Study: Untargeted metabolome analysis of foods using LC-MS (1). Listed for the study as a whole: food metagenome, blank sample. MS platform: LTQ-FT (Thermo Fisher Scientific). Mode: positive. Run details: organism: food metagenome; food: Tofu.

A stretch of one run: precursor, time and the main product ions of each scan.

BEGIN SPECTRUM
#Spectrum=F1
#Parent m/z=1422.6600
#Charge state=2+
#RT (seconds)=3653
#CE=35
ProductMz,I
1999.8708,23
1997.6415,17
1996.6765,10
1992.3431,10
1987.1819,6
1983.8767,9
1980.2147,6
1976.7562,100
1973.0868,7
1972.1013,8
1971.3635,15
1961.9364,10
1961.2333,23
1927.3280,29
END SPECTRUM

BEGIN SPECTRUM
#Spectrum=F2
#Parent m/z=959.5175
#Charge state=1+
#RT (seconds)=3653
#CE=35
ProductMz,I
901.8522,40
900.6463,100
899.6880,61
780.0006,53
742.3581,40
485.2561,44
458.1221,40
440.4752,40
399.1189,88
END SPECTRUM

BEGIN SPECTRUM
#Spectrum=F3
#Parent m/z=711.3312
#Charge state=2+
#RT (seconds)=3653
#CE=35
ProductMz,I
1219.5424,25
970.6594,8
850.6295,25
693.3500,61
682.1490,100
675.7090,13
665.3405,35
638.1543,36
557.5043,36
430.1970,30
329.0704,13
END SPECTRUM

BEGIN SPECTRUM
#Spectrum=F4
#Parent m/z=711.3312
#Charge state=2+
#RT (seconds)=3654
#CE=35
ProductMz,I
1314.5387,40
776.6998,100
693.3566,35
675.3662,26
662.3788,71
649.3049,62
623.2746,42
561.6206,49
553.1641,61
411.1122,22
397.2271,48
393.7991,39
266.9700,38
END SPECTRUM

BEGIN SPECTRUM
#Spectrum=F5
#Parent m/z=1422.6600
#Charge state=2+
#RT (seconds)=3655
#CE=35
ProductMz,I
1988.1864,8
1983.4452,22
1982.2560,37
1976.7775,14
1969.5770,16
1968.5959,100
1967.5717,6
1955.5222,13
1933.9635,53
1931.2372,13
1914.0920,6
1912.4249,7
1877.4485,12
1862.8192,12
END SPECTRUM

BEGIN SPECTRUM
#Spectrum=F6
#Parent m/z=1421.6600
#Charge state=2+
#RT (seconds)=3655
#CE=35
ProductMz,I
1995.0002,57
1993.9747,34
1987.4506,22
1983.6130,9
1969.5455,11
1968.9119,26
1967.1637,100
1965.4952,43
1960.0123,17
1952.4918,30
1939.2097,13
1924.1554,59
1908.7634,20
1898.4347,73
END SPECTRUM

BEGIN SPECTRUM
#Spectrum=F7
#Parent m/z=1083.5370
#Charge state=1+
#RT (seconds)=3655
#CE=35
ProductMz,I
831.8568,100
514.2428,100
END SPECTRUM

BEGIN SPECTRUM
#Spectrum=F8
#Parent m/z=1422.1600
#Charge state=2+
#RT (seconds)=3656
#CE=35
ProductMz,I
1999.0465,9
1994.6556,28
1982.7421,44
1962.4518,10
1941.0809,9
1921.5385,18
1917.7517,11
1912.7019,100
1905.8412,16
1890.4093,15
1862.6764,30
1843.8612,9
1839.7167,8
1190.1736,14
END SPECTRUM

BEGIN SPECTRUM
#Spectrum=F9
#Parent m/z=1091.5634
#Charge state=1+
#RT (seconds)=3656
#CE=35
ProductMz,I
1073.4891,58
1045.8271,30
1031.3627,42
959.2463,100
END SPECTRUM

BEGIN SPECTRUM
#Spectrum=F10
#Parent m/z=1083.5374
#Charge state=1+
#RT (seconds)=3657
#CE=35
ProductMz,I
779.0858,32
755.2352,47
609.3059,100
506.3204,23
END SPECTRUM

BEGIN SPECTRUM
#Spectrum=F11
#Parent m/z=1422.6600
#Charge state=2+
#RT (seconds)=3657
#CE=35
ProductMz,I
1999.8920,60
1989.8386,12
1982.9469,27
1980.0782,31
1973.4670,81
1970.9396,11
1943.1432,22
1925.6589,100
1917.6710,11
1890.5153,58
1832.7015,10
1811.3674,75
1190.0737,21
1090.0078,17
END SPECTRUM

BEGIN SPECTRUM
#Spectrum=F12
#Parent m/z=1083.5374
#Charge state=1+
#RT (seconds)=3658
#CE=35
ProductMz,I
1040.2930,45
518.5147,15
389.3094,100
END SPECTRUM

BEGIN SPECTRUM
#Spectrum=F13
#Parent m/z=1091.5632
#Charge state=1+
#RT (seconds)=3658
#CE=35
ProductMz,I
1053.1256,100
415.9303,35
353.4262,83
END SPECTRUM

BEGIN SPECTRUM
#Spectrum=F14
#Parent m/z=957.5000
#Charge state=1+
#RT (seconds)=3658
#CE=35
ProductMz,I
911.3481,100
810.7675,36
747.4214,86
661.6544,19
631.1686,28
612.9545,65
583.4989,78
529.1593,21
420.2909,34
386.0513,28
END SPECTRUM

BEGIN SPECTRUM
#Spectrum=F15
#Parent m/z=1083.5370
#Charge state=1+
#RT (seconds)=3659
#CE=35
ProductMz,I
1039.7247,100
729.3992,13
592.7455,26
579.9862,12
520.9119,36
END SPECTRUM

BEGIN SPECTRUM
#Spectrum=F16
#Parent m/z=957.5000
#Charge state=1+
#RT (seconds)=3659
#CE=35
ProductMz,I
459.3022,100
END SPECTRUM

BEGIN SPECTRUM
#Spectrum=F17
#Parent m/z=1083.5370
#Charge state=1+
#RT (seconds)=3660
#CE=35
ProductMz,I
1021.8741,83
543.7976,56
539.4428,100
END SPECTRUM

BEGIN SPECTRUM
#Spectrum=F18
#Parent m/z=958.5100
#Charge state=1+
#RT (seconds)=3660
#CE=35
ProductMz,I
899.4561,100
894.4891,75
797.6946,22
796.3668,18
777.1326,13
628.5221,16
614.2928,58
425.2470,42
367.0474,19
END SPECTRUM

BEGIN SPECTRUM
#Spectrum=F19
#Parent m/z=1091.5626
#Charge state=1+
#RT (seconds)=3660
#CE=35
ProductMz,I
1073.6412,32
1049.9250,100
1025.7173,14
884.3021,7
725.6331,16
533.2650,6
454.5302,9
END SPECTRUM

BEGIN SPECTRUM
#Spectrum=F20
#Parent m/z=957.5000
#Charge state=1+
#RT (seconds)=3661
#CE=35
ProductMz,I
871.3796,100
835.0785,11
811.1551,55
793.4813,94
664.7420,13
619.1932,14
613.6010,21
552.2902,37
403.4529,29
END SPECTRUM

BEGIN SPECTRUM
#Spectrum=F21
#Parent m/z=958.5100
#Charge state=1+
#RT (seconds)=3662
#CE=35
ProductMz,I
899.5870,100
706.0043,19
511.7005,31
478.4371,24
END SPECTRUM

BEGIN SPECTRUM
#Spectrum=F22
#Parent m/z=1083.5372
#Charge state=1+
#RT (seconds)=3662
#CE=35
ProductMz,I
1024.7292,100
END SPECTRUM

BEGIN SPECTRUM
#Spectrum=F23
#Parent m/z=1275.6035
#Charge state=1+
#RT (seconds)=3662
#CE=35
ProductMz,I
1004.0118,47
737.5466,100
END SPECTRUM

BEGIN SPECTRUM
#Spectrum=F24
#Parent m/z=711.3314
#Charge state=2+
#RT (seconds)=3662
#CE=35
ProductMz,I
979.7422,19
965.4144,47
924.4526,100
868.4375,18
693.4000,46
661.7417,45
658.0356,17
625.9237,42
619.0212,76
565.7615,17
529.2551,22
517.4112,21
373.7896,25
281.1797,14
END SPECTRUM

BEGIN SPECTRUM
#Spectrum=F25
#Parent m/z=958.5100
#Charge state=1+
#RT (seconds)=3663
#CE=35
ProductMz,I
909.5649,18
899.5102,100
870.4910,19
779.6567,25
629.5793,20
614.4280,31
485.0849,40
443.2052,16
END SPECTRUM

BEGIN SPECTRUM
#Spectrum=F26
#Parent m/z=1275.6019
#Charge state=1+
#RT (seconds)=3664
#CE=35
ProductMz,I
1215.7928,66
991.5930,100
END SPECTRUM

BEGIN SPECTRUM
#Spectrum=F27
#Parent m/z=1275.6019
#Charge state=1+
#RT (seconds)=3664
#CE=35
ProductMz,I
1107.5891,100
1103.3350,44
946.1711,91
892.5189,59
602.5324,52
END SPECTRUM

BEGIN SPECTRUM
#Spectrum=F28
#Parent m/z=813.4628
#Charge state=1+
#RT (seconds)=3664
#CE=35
ProductMz,I
650.7358,7
634.2375,20
632.9525,20
616.2858,52
615.3329,100
598.3853,10
597.3049,32
458.3600,27
457.3469,75
440.3895,25
439.2388,41
422.3349,16
421.2952,26
381.4088,15
END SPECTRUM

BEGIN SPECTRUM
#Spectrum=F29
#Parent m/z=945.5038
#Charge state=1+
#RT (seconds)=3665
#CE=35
ProductMz,I
927.5725,49
909.4091,37
890.2643,33
871.3305,9
826.5700,37
787.4816,20
741.3785,100
467.3552,25
421.0590,16
END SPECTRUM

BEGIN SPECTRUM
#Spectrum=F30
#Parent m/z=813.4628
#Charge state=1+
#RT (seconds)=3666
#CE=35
ProductMz,I
651.2816,2
633.5930,3
632.8566,23
615.2302,100
597.4537,43
579.3263,9
457.2288,77
439.3276,60
421.4243,26
409.2223,3
399.1415,3
351.2712,3
END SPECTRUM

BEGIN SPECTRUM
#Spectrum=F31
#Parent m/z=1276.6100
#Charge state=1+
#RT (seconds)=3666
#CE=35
ProductMz,I
1240.5657,83
1229.9100,26
952.8827,100
END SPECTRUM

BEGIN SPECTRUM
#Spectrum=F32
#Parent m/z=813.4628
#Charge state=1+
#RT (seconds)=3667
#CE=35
ProductMz,I
634.1370,28
633.0926,13
616.3018,95
615.2495,100
598.4023,48
597.4357,23
579.4917,8
458.3737,72
457.2395,71
440.5082,43
439.4205,53
422.1548,27
421.0934,18
381.4578,16
END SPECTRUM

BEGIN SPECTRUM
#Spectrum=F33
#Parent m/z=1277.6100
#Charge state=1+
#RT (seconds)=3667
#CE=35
ProductMz,I
1077.1189,100
911.4250,61
END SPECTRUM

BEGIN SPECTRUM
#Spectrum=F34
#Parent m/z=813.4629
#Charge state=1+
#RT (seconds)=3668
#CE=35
ProductMz,I
633.3322,8
632.6828,7
615.9717,4
615.3087,100
614.6093,17
597.3156,37
579.2601,13
475.0620,3
457.2716,90
439.2827,66
421.3818,24
399.4155,4
351.1516,5
339.0544,3
END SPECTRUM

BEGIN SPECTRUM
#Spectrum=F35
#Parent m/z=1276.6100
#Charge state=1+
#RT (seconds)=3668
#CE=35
ProductMz,I
1233.1694,100
1201.5164,73
END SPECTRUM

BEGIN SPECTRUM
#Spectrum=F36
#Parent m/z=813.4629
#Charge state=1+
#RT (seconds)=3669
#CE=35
ProductMz,I
634.2202,6
633.0016,15
616.4301,33
615.3377,100
598.2667,11
597.2629,24
579.3518,7
458.4177,8
457.2800,86
440.2985,12
439.2988,52
422.5002,3
421.3090,15
338.8386,3
END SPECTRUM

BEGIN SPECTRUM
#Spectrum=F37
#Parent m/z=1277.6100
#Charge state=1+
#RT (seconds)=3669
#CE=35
ProductMz,I
1238.7743,100
END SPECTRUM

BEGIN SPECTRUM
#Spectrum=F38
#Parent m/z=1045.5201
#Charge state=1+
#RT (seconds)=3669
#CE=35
ProductMz,I
1008.9244,100
1001.4485,54
922.4799,43
904.3566,50
856.2996,39
731.9291,74
END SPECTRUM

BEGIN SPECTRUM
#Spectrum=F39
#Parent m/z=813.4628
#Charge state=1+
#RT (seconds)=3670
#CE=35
ProductMz,I
651.3053,4
633.3326,13
632.6733,13
615.3840,100
614.6346,13
597.4800,32
579.3525,7
457.3897,75
456.7729,8
439.3554,60
421.3662,22
399.4535,5
381.4564,5
263.1994,6
END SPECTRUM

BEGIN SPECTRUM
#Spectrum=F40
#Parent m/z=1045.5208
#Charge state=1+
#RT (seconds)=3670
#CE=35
ProductMz,I
844.9529,100
END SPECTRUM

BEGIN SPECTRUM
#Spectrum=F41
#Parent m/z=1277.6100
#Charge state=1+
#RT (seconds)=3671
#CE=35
ProductMz,I
1160.0679,52
1022.0619,90
923.8145,46
774.3002,100
END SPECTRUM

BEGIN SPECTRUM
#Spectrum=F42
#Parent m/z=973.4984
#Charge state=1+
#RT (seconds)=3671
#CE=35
ProductMz,I
895.6581,52
815.3022,21
649.1258,10
613.3027,100
605.6107,22
595.3092,54
468.4361,14
437.1821,38
END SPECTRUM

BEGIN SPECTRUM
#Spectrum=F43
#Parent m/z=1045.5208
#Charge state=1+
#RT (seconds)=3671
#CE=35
ProductMz,I
582.8035,35
581.8441,100
END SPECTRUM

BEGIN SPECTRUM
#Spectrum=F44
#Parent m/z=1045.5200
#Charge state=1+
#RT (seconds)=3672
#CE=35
ProductMz,I
945.7726,67
872.8911,46
757.7968,76
721.4059,35
703.7516,100
END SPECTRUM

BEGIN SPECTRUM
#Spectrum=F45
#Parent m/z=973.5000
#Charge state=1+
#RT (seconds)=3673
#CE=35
ProductMz,I
954.5425,12
953.2817,39
941.4849,17
914.5027,10
887.5254,44
866.7074,24
811.2014,21
742.9188,44
630.9953,45
613.3738,93
595.1803,24
583.4269,19
437.5127,100
419.0514,13
END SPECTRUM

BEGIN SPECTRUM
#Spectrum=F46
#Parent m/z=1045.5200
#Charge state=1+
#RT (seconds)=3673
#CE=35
ProductMz,I
1001.5835,43
597.0918,33
582.6093,100
END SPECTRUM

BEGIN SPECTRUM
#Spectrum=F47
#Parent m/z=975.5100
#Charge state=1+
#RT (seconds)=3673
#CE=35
ProductMz,I
950.8229,45
841.4973,22
813.6107,79
633.3664,90
632.3685,33
615.3155,28
587.1417,49
457.4611,61
456.2478,35
454.9642,19
438.4464,71
291.1628,100
END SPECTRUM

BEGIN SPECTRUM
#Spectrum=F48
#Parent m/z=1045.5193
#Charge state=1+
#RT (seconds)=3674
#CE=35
ProductMz,I
985.6965,100
861.7015,81
END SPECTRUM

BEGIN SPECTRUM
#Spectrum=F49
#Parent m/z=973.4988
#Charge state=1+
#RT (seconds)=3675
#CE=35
ProductMz,I
942.9912,15
924.3104,21
914.4730,79
842.0103,15
839.6144,15
810.9638,70
631.3372,78
613.1773,81
595.5305,30
473.4471,33
455.3088,100
437.1160,44
407.3447,16
406.6541,18
END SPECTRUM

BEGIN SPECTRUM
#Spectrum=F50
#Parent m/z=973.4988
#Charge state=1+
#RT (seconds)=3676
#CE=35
ProductMz,I
812.1951,81
811.2048,28
649.0648,25
631.2307,11
630.5798,21
614.3264,34
613.1016,63
512.2977,11
456.3427,15
455.3447,8
438.7304,25
385.9354,11
372.4184,100
336.6504,8
END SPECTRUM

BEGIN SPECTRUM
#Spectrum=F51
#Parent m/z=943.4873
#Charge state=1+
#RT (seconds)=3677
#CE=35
ProductMz,I
884.5773,43
883.7084,100
781.7276,33
603.5336,27
371.3610,32
END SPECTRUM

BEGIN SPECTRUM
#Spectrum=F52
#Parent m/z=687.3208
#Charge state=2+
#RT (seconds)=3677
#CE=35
ProductMz,I
1101.0320,11
1064.3159,29
920.6377,22
889.1795,32
759.0208,19
663.0793,32
614.7697,11
614.1618,100
583.5361,14
436.0378,19
414.7031,24
379.8047,49
322.1477,9
242.8814,21
END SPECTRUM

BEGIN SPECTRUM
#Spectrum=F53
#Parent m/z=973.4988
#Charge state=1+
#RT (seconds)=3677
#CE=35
ProductMz,I
956.7248,34
936.2786,26
927.4835,25
915.9859,65
894.6102,36
812.1196,41
796.5776,9
643.3410,19
631.7256,12
614.2966,88
613.2058,17
604.8679,32
455.2176,100
402.1066,12
END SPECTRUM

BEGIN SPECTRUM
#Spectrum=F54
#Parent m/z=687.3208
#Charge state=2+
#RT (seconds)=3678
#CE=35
ProductMz,I
1085.4004,14
1065.2539,46
1063.3771,12
939.3542,14
889.0462,24
871.0056,23
674.4405,17
638.0077,13
614.0525,100
606.0422,9
565.1581,30
524.0250,25
518.1101,14
288.9358,10
END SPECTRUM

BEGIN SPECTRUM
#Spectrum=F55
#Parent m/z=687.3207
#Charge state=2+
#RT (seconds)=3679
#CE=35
ProductMz,I
1320.1390,27
1283.9349,32
1065.6482,30
939.1482,51
897.2595,25
889.3550,26
840.9993,27
655.2468,56
614.2698,100
612.9850,42
542.5829,34
523.9199,40
515.3180,27
464.5284,32
END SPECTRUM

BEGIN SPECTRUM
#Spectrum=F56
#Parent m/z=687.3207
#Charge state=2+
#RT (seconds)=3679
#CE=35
ProductMz,I
1085.3652,43
1065.2317,61
939.4711,19
938.8288,27
889.2748,45
871.0694,19
669.4697,10
655.4581,17
614.1083,100
605.7969,10
532.9597,10
523.8856,34
436.2603,15
427.1282,14
END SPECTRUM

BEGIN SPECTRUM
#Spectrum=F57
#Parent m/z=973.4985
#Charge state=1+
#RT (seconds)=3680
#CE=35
ProductMz,I
902.7722,34
842.4526,12
812.0014,23
631.3501,72
614.3533,72
596.6888,56
456.7947,83
455.3939,29
438.4483,100
437.4472,9
367.8273,11
END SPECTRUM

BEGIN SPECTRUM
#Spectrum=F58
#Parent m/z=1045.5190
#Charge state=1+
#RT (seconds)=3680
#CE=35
ProductMz,I
1032.8716,100
1011.2148,40
939.9333,75
804.8813,10
END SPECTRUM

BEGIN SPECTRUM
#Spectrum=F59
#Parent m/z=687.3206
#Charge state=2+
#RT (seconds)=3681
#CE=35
ProductMz,I
1085.2983,42
1084.6608,46
1065.0781,51
939.2787,41
889.1747,45
871.7924,61
655.3281,81
640.3715,43
614.2591,100
606.3593,57
581.3624,51
565.5671,38
523.9385,89
435.9994,51
END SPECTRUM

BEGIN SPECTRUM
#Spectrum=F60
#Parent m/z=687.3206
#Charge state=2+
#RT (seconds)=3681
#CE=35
ProductMz,I
1084.5444,17
1064.9814,47
939.1889,49
889.2741,56
871.0652,13
644.3074,10
613.9904,100
565.4166,15
533.0584,17
524.8171,10
524.0116,53
518.0778,19
515.1992,12
436.1471,23
END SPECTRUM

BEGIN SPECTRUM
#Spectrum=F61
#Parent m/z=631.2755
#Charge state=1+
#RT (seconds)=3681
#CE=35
ProductMz,I
613.2700,2
599.2455,100
END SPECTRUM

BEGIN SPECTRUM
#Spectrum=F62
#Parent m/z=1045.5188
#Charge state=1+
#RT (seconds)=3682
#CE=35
ProductMz,I
1009.3613,37
961.9426,46
895.4972,26
581.3677,100
469.9811,43
END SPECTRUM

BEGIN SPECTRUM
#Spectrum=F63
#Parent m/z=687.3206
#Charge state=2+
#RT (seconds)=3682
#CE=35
ProductMz,I
1086.1042,31
1066.1969,60
1064.8580,29
960.3069,27
940.1875,41
939.4401,34
770.2546,56
656.1385,70
651.6028,29
614.5643,100
524.7590,91
524.0203,28
515.1985,31
436.4669,51
END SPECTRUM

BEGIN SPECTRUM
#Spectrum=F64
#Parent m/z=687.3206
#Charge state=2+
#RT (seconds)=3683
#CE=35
ProductMz,I
1065.2334,12
1012.5993,11
940.3084,51
938.9836,19
813.5310,30
730.3652,14
614.6860,100
606.3499,11
533.2966,20
524.4994,30
518.5102,17
510.4459,10
308.8937,12
288.9114,16
END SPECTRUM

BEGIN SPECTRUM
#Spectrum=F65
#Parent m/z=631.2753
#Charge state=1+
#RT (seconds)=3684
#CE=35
ProductMz,I
613.2921,2
599.3240,100
END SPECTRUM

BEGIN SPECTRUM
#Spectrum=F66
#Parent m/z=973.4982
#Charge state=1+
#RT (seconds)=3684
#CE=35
ProductMz,I
951.5447,100
792.7917,47
597.3333,33
579.2831,80
509.5257,53
455.5426,55
END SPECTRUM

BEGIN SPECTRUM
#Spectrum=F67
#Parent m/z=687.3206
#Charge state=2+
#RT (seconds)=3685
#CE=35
ProductMz,I
1066.0430,44
939.0484,17
889.2245,21
872.1936,28
827.7183,20
670.3646,30
665.6030,19
654.7992,18
614.5467,100
524.5476,30
517.1838,28
515.4813,26
437.2410,18
427.3380,28
END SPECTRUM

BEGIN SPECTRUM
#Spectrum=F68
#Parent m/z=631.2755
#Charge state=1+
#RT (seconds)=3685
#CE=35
ProductMz,I
613.3133,4
599.2473,100
303.1519,2
END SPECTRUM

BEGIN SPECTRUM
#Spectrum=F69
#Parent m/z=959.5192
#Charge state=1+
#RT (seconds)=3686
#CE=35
ProductMz,I
904.9987,100
900.5559,49
899.4249,94
840.6423,41
800.6921,96
744.8798,70
581.3472,28
END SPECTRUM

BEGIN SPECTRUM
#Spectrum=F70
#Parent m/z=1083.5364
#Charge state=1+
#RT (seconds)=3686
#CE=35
ProductMz,I
996.4192,16
991.0863,11
990.3127,100
873.2935,6
762.0573,9
736.9524,14
589.3422,5
507.3584,7
498.2210,11
477.3075,6
407.0356,5
END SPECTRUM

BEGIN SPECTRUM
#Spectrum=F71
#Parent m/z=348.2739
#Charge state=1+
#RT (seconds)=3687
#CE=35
ProductMz,I
330.8994,6
330.1651,9
312.8487,64
299.0718,7
295.3130,42
277.1317,3
231.8778,2
213.0584,68
195.1287,6
172.9190,100
154.9959,12
END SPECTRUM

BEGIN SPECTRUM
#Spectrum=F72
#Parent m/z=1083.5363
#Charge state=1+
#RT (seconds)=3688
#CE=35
ProductMz,I
1063.6691,14
1046.1320,17
1043.4331,11
1039.5641,39
1027.7158,30
1026.9606,59
997.5142,7
990.3462,100
895.7926,13
864.5848,39
701.5892,11
700.8128,23
507.5254,6
329.9404,10
END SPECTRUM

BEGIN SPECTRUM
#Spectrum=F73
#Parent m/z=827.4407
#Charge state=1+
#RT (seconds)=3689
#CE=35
ProductMz,I
784.1985,23
775.8936,26
655.0203,14
647.0208,27
629.4165,48
611.3561,67
601.1324,9
499.4313,23
497.2375,7
489.0084,24
471.2012,57
453.3555,100
435.3995,19
425.4134,9
END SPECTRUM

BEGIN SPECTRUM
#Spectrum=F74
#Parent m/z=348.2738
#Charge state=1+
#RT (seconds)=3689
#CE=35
ProductMz,I
330.9647,3
330.0652,10
313.1342,54
295.1589,63
277.1130,3
212.8230,100
195.0601,12
189.9492,4
172.9526,94
155.1460,16
END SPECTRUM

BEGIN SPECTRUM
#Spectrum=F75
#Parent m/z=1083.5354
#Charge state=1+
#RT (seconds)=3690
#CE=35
ProductMz,I
1065.5886,23
1039.6973,22
1036.9688,68
1026.5751,32
1011.2881,23
994.2738,50
879.7477,21
878.4857,57
861.5574,74
766.4845,100
753.4602,38
516.2468,26
END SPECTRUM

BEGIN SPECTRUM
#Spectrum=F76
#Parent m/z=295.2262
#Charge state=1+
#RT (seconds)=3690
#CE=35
ProductMz,I
277.2279,100
259.2687,4
241.2030,2
END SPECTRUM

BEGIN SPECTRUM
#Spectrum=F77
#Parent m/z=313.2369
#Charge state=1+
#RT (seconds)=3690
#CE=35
ProductMz,I
295.2072,100
277.2619,5
END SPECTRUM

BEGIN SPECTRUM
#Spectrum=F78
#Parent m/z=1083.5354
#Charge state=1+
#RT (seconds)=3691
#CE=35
ProductMz,I
1040.4116,30
998.5388,67
945.2583,100
END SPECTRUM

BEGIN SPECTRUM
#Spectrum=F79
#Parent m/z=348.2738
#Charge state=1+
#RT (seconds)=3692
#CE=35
ProductMz,I
331.3253,2
330.1942,11
313.1006,59
312.3275,15
299.2629,3
295.1646,47
277.1805,4
212.9668,100
195.0597,12
172.9046,86
154.9670,14
136.9059,2
END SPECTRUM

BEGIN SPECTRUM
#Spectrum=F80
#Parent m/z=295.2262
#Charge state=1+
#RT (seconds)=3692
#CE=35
ProductMz,I
277.1960,100
259.2705,2
END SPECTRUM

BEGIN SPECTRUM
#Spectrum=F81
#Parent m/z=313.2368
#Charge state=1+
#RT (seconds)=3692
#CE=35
ProductMz,I
295.1554,100
277.1906,7
END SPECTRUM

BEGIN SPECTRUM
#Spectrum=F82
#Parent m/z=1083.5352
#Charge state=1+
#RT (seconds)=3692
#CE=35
ProductMz,I
1067.6924,100
922.6919,24
859.2188,60
833.5687,20
831.9496,80
738.4712,86
END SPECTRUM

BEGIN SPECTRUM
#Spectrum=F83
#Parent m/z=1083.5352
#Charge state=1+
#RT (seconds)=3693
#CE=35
ProductMz,I
1070.5001,70
923.4532,23
909.7056,14
800.7770,100
723.5130,29
642.5729,27
463.2198,12
END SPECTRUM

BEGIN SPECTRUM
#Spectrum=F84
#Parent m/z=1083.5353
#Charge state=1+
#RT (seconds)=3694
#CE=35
ProductMz,I
753.5022,100
590.5236,79
398.1740,49
END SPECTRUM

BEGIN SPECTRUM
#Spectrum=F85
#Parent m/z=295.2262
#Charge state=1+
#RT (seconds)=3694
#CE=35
ProductMz,I
277.1915,100
259.2839,4
END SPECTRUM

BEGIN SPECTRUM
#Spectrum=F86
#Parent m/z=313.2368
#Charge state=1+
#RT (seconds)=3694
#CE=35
ProductMz,I
295.2488,100
277.2785,5
END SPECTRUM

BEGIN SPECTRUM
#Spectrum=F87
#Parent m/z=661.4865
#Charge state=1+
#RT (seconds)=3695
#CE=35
ProductMz,I
643.3415,37
631.2013,13
629.2007,100
582.9255,8
552.2505,14
526.3891,7
508.0613,22
507.1454,11
499.5321,9
451.4158,11
421.4897,8
351.2076,10
317.2043,7
313.2939,20
END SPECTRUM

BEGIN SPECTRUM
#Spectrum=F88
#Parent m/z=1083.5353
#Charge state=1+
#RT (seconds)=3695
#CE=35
ProductMz,I
1067.8062,19
1066.7885,100
995.0847,35
957.8218,31
523.3302,32
441.0117,9
END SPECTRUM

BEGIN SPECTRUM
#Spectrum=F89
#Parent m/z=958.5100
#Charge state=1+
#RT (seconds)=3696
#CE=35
ProductMz,I
928.9030,18
899.8063,100
851.0934,12
839.7986,37
834.5460,26
701.3336,36
651.2996,32
583.6872,60
566.1951,48
556.9799,18
311.3576,12
END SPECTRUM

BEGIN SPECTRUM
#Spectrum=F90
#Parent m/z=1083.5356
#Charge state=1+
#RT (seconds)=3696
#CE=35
ProductMz,I
1067.8820,39
1048.8906,32
1041.7563,100
1039.2454,17
1029.3689,96
973.6204,61
923.9161,17
903.8397,26
810.6649,9
END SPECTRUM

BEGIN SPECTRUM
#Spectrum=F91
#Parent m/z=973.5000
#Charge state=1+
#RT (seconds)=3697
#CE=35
ProductMz,I
954.7803,52
937.7184,13
913.6866,46
870.6450,11
835.0999,31
799.0294,18
649.4780,100
629.8257,26
612.7247,73
437.3239,37
372.2272,37
344.2344,24
267.7126,10
END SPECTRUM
